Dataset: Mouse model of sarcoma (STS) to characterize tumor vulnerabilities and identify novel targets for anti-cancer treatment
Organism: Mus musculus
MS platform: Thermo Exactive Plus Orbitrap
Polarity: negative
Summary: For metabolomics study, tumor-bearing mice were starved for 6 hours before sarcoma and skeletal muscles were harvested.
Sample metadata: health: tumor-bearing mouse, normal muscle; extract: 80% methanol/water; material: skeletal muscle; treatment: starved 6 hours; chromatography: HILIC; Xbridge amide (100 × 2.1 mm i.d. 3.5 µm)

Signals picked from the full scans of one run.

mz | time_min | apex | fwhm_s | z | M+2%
140.035 | 7.02 | 9.2e3 | 17 | - | -
193.051 | 7.02 | 8.6e3 | 24 | - | -
175.044 | 7.04 | 7.9e4 | 16 | 1 | -
130.051 | 7.04 | 7.0e4 | 20 | - | -
217.119 | 7.04 | 6.5e4 | 17 | - | -
743.921 | 7.04 | 5.1e4 | 7 | 2 | -
227.079 | 7.04 | 4.1e4 | 8 | - | -
353.126 | 7.04 | 3.4e4 | 9 | - | -
713.911 | 7.04 | 3.1e4 | 7 | 2 | -
773.934 | 7.04 | 2.1e4 | 7 | 2 | -
494.639 | 7.04 | 1.7e4 | 8 | - | -
156.067 | 7.04 | 1.6e4 | 12 | - | -
307.067 | 7.04 | 1.4e4 | 12 | - | -
156.030 | 7.04 | 1.3e4 | 13 | - | -
353.193 | 7.04 | 1.2e4 | 7 | - | -
194.068 | 7.04 | 9.2e3 | 6 | - | -
352.130 | 7.04 | 9.0e3 | 7 | - | -
262.087 | 7.04 | 8.2e3 | 5 | - | -
242.052 | 7.04 | 7.9e3 | 13 | - | -
766.420 | 7.04 | 7.4e3 | 9 | - | -
219.077 | 7.06 | 3.4e4 | 10 | - | -
125.001 | 7.06 | 3.3e4 | 13 | - | -
410.148 | 7.06 | 3.0e4 | 9 | - | -
258.171 | 7.06 | 2.9e4 | 34 | - | -
304.061 | 7.06 | 2.5e4 | 13 | - | -
234.976 | 7.06 | 2.3e4 | 24 | - | -
247.166 | 7.06 | 1.7e4 | 5 | - | -
201.018 | 7.06 | 1.6e4 | 10 | - | -
296.099 | 7.06 | 1.4e4 | 5 | - | -
241.094 | 7.06 | 1.3e4 | 5 | - | -
173.057 | 7.06 | 1.3e4 | 18 | - | -
301.121 | 7.06 | 1.3e4 | 5 | - | -
159.066 | 7.06 | 1.3e4 | 52 | - | -
493.632 | 7.06 | 1.2e4 | 8 | - | -
112.041 | 7.06 | 1.1e4 | 25 | - | -
306.076 | 7.06 | 9.3e3 | 22 | - | -
216.099 | 7.06 | 9.0e3 | 5 | - | -
241.018 | 7.06 | 8.6e3 | 12 | - | -
189.003 | 7.06 | 7.6e3 | 12 | - | -
371.150 | 7.09 | 2.4e5 | 6 | 1 | -
168.034 | 7.09 | 8.8e4 | 12 | - | -
139.051 | 7.09 | 2.6e4 | 13 | - | -
215.010 | 7.09 | 2.3e4 | 80 | - | -
346.056 | 7.09 | 1.8e4 | 30 | - | -
238.990 | 7.09 | 1.6e4 | 21 | - | -
357.110 | 7.09 | 1.4e4 | 6 | - | -
253.120 | 7.09 | 1.3e4 | 6 | - | -
306.041 | 7.09 | 1.3e4 | 12 | - | -
358.136 | 7.09 | 1.2e4 | 8 | - | -
198.101 | 7.09 | 1.2e4 | 91 | - | -
343.038 | 7.09 | 9.3e3 | 13 | - | -
227.005 | 7.09 | 9.0e3 | 20 | - | -
138.056 | 7.09 | 8.5e3 | 12 | - | -
159.030 | 7.09 | 8.4e3 | 12 | - | -
224.981 | 7.09 | 7.3e3 | 16 | - | -
176.093 | 7.11 | 3.3e5 | 8 | 1 | -
179.056 | 7.11 | 3.3e5 | 8 | 1 | -
165.041 | 7.11 | 1.3e5 | 15 | - | -
230.047 | 7.11 | 1.3e5 | 8 | 1 | -
187.109 | 7.11 | 9.2e4 | 8 | - | -
202.987 | 7.11 | 7.4e4 | 20 | - | -
290.056 | 7.11 | 7.3e4 | 8 | 1 | 15
286.061 | 7.11 | 5.4e4 | 31 | - | -
155.010 | 7.11 | 4.6e4 | 20 | - | -
113.025 | 7.11 | 4.0e4 | 12 | - | -
265.123 | 7.11 | 3.8e4 | 5 | - | -
188.036 | 7.11 | 3.5e4 | 6 | - | -
299.007 | 7.11 | 3.4e4 | 18 | - | -
193.035 | 7.11 | 3.0e4 | 14 | - | -
319.077 | 7.11 | 2.6e4 | 6 | - | -
143.035 | 7.11 | 2.6e4 | 9 | - | -
369.134 | 7.11 | 2.0e4 | 5 | - | -
246.021 | 7.11 | 1.7e4 | 6 | - | -
173.093 | 7.11 | 1.4e4 | 10 | - | -
194.982 | 7.11 | 1.4e4 | 20 | - | -
160.977 | 7.11 | 1.4e4 | 16 | - | -
206.002 | 7.11 | 1.3e4 | 8 | - | -
259.130 | 7.11 | 1.3e4 | 18 | - | -
149.041 | 7.11 | 1.0e4 | 6 | - | -
100.041 | 7.11 | 1.0e4 | 6 | - | -
155.046 | 7.11 | 1.0e4 | 8 | - | -
196.054 | 7.11 | 1.0e4 | 12 | - | -
142.051 | 7.11 | 9.7e3 | 25 | - | -
223.020 | 7.11 | 8.3e3 | 34 | - | -
154.062 | 7.11 | 7.9e3 | 8 | - | -
125.024 | 7.11 | 7.8e3 | 12 | - | -
358.199 | 7.11 | 7.7e3 | 10 | - | -
174.993 | 7.13 | 3.2e5 | 18 | 1 | -
159.015 | 7.13 | 2.2e5 | 20 | 1 | 15
156.991 | 7.13 | 1.2e5 | 27 | - | -
236.992 | 7.13 | 1.0e5 | 20 | - | -
290.088 | 7.13 | 9.7e4 | 16 | 1 | -
187.010 | 7.13 | 7.0e4 | 20 | 1 | 16
232.975 | 7.13 | 6.0e4 | 16 | - | -
306.033 | 7.13 | 5.9e4 | 8 | - | -
221.093 | 7.13 | 4.6e4 | 9 | - | -
320.093 | 7.13 | 4.5e4 | 5 | - | -
283.029 | 7.13 | 4.5e4 | 16 | - | -
102.056 | 7.13 | 4.2e4 | 8 | - | -
227.140 | 7.13 | 3.8e4 | 34 | - | -
